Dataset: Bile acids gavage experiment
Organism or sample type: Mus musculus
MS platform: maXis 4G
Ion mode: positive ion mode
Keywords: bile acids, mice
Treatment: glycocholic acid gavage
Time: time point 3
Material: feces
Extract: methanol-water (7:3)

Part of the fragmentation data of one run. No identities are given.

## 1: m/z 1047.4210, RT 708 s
idx  m/e  INTENSITY
1  226.953  100
2  362.923  49
3  430.915  41
4  294.938  40
5  362.870  7
6  298.025  7
7  158.962  5
8  227.963  5
9  265.100  4
10  123.118  4

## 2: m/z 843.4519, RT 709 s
idx  m/e  INTENSITY
1  226.952  100
2  158.965  61
3  90.982  11
4  227.954  6
5  639.501  5
6  640.512  3
7  841.620  2
8  228.949  2
9  163.004  2
10  197.057  2

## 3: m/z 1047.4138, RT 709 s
idx  m/e  INTENSITY
1  226.951  100
2  362.929  41
3  430.912  28
4  294.937  18
5  158.965  13
6  639.491  9
7  227.954  9
8  363.929  6
9  366.176  6
10  423.189  6

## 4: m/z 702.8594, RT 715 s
idx  m/e  INTENSITY
1  226.948  100
2  639.494  21
3  158.964  17
4  209.077  12
5  298.025  8
6  221.115  8
7  191.020  7
8  182.089  7
9  89.063  7
10  564.377  7

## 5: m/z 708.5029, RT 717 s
idx  m/e  INTENSITY
1  551.327  100
2  607.390  87
3  495.263  72
4  639.494  63
5  552.326  48
6  608.393  37
7  663.462  34
8  640.495  29
9  496.271  25
10  439.201  18

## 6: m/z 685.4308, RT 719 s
idx  m/e  INTENSITY
1  685.434  100

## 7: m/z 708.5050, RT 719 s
idx  m/e  INTENSITY
1  551.328  100
2  607.390  71
3  663.457  49
4  495.272  42
5  608.388  42
6  664.451  39
7  639.488  27
8  552.330  22
9  640.497  19
10  496.265  14

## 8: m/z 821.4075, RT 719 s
idx  m/e  INTENSITY
1  685.432  100
2  686.434  45
3  687.433  14
4  226.957  12
5  161.111  6
6  135.005  6
7  308.171  5
8  89.062  5
9  679.896  5
10  233.176  5

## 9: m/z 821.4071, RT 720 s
idx  m/e  INTENSITY
1  685.435  100
2  686.437  42
3  687.431  10
4  177.116  10
5  181.050  9
6  158.967  7
7  685.354  5
8  135.000  5
9  343.075  5
10  213.111  5

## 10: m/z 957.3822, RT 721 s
idx  m/e  INTENSITY
1  226.952  100
2  295.150  81
3  293.129  40
4  296.153  19
5  294.939  18
6  158.966  17
7  686.443  15
8  291.157  13
9  291.121  11
10  295.110  11

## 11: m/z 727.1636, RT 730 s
idx  m/e  INTENSITY
1  685.436  100
2  686.445  55
3  687.442  17
4  685.357  5
5  725.509  5
6  226.956  4
7  186.126  4
8  688.446  3
9  181.085  3
10  266.176  3

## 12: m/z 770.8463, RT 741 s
idx  m/e  INTENSITY
1  226.952  100
2  430.919  19
3  362.929  16
4  135.007  12
5  200.952  10
6  415.174  9
7  367.180  8
8  369.023  8
9  431.255  7
10  294.929  7
